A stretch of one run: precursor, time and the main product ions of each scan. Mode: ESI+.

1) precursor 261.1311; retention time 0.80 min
strong (>30%): 243.117 239.973 218.931 215.091

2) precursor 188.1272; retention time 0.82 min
strong (>30%): 170.114 169.038 132.115 132.091
medium (5-30%): 147.149

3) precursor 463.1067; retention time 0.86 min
strong (>30%): 243.046
medium (5-30%): 446.133 402.153 302.922 286.107 285.106 273.034 256.116 244.081 244.047 243.012 232.061 187.071

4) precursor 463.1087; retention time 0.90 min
strong (>30%): 243.047
medium (5-30%): 404.120 402.140 401.107 397.812 367.024 362.087 335.126 255.067 244.083 206.138
weak (<5%): 403.147 334.112 228.116

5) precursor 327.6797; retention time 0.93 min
strong (>30%): 244.083 225.112 188.130
medium (5-30%): 309.005 300.058 298.076 285.263 262.926 232.098 212.031 104.079
weak (<5%): 174.114

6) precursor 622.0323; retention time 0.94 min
strong (>30%): 622.028
medium (5-30%): 558.021 477.978 421.893 353.958 331.960 312.934 248.918
weak (<5%): 540.009 466.198 416.990 395.956 361.975 289.941

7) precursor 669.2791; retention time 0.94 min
strong (>30%): 669.272 464.145 244.086
medium (5-30%): 468.018 465.185 465.160 404.123 403.148 402.140 374.149 304.105 262.101 245.085 228.121

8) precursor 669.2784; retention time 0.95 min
strong (>30%): 464.145
medium (5-30%): 669.273 622.031 466.154 465.144 404.123 332.099 304.112 244.085 228.128
weak (<5%): 462.082 402.138 262.098 226.043

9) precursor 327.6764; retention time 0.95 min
strong (>30%): 225.111
medium (5-30%): 310.267 293.107 262.092 248.123 221.026 212.990
weak (<5%): 247.113

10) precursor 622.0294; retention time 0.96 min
strong (>30%): 622.034
medium (5-30%): 558.016 540.008 521.008 416.921 290.930 288.943 287.937 270.922 269.942 245.979 245.941 206.142 168.974

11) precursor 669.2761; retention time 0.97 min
strong (>30%): 464.140 402.142 244.085
medium (5-30%): 669.274 466.133 465.149 463.998 462.017 446.137 404.125 262.095 245.086 228.116 214.073

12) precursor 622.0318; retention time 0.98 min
strong (>30%): 622.032
medium (5-30%): 558.010 539.997 356.971 328.961 310.008 305.102 268.983 255.927 246.918 188.957 164.978
weak (<5%): 208.966 206.968

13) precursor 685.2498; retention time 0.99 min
strong (>30%): 480.111 465.190 464.176 260.056
medium (5-30%): 483.123 481.135 480.150 462.098 418.115 417.106 342.088 332.114 230.041 227.111

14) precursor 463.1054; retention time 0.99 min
strong (>30%): 243.046
medium (5-30%): 374.140 259.023 244.047 242.932 242.047 211.028
weak (<5%): 447.180 335.134 334.118 259.056 251.043 244.093 178.038

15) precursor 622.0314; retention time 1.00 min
strong (>30%): 622.029
medium (5-30%): 540.005 477.993 415.973 403.037 390.120 384.057 350.968 332.939 287.946 274.942 269.984 247.932
weak (<5%): 310.927

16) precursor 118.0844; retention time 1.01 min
strong (>30%): 118.086
medium (5-30%): 91.053

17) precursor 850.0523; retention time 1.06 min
strong (>30%): 808.047 807.994 228.116
medium (5-30%): 850.047 809.003 803.055 675.969 609.394 525.138 496.959 302.971 269.107 234.971 206.136

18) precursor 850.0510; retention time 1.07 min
strong (>30%): 850.055 809.008 808.018 543.967 228.124
medium (5-30%): 624.004 564.955 554.969 406.963 396.799 393.022 334.899 247.002 243.053

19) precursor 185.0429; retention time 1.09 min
strong (>30%): 179.980 167.030 161.972 160.970 157.013 143.047 111.008
medium (5-30%): 166.023 163.115 113.956

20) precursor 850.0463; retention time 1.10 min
strong (>30%): 850.041 809.011 808.004
medium (5-30%): 694.002 675.981 583.969 516.009 471.955 420.051 406.971 299.928 297.931 243.060 226.108

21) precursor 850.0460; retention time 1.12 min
strong (>30%): 850.058 808.001
medium (5-30%): 809.002 692.851 564.976 451.947 366.968 358.966 328.953 248.910 243.040 231.136 193.122 188.062

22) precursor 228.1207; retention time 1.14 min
strong (>30%): 228.124
medium (5-30%): 210.996 204.968 186.960 186.099 168.068 105.030

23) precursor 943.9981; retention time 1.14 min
strong (>30%): 943.997 228.120
medium (5-30%): 674.915 623.003 556.809 523.063 508.854 501.045 496.866 495.017 404.809 356.280 352.890 243.044

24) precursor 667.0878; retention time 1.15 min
strong (>30%): 622.031
medium (5-30%): 624.903 623.037 558.018 555.970 554.970 477.978 472.990 378.979 375.966 374.968 334.939 224.964
weak (<5%): 400.934

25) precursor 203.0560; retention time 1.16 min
strong (>30%): 185.045 157.041 139.000
medium (5-30%): 188.069 186.109 160.091 158.038 115.035 111.010

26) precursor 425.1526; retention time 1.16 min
strong (>30%): 205.097 188.067
medium (5-30%): 253.025 233.003

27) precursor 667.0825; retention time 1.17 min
strong (>30%): 622.027
medium (5-30%): 623.042 540.005 413.984 373.961 352.965 351.955 311.942 287.944 286.119 267.940 259.029 243.051 241.138

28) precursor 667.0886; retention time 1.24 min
strong (>30%): 622.030
medium (5-30%): 622.138 544.963 538.001 433.973 416.976 414.019 393.972 360.154 287.957 266.123 250.936 243.050 170.115

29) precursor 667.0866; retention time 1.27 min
strong (>30%): 622.028
medium (5-30%): 623.033 622.787 622.148 621.908 516.030 477.994 422.920 353.955 331.953 296.115 237.008 233.900 230.941

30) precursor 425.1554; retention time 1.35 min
strong (>30%): 205.098 188.068
medium (5-30%): 243.075 206.099 159.096 147.059
weak (<5%): 423.413 351.085 221.067 207.103 206.159 190.057

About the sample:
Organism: Homo sapiens
Instrument: maXis
Study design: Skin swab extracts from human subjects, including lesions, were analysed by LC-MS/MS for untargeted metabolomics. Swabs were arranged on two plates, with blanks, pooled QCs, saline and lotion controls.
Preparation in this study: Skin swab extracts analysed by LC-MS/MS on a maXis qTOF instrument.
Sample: material: skin swab extract
Dataset: skin swabs
Keywords: skin swabs, lesions
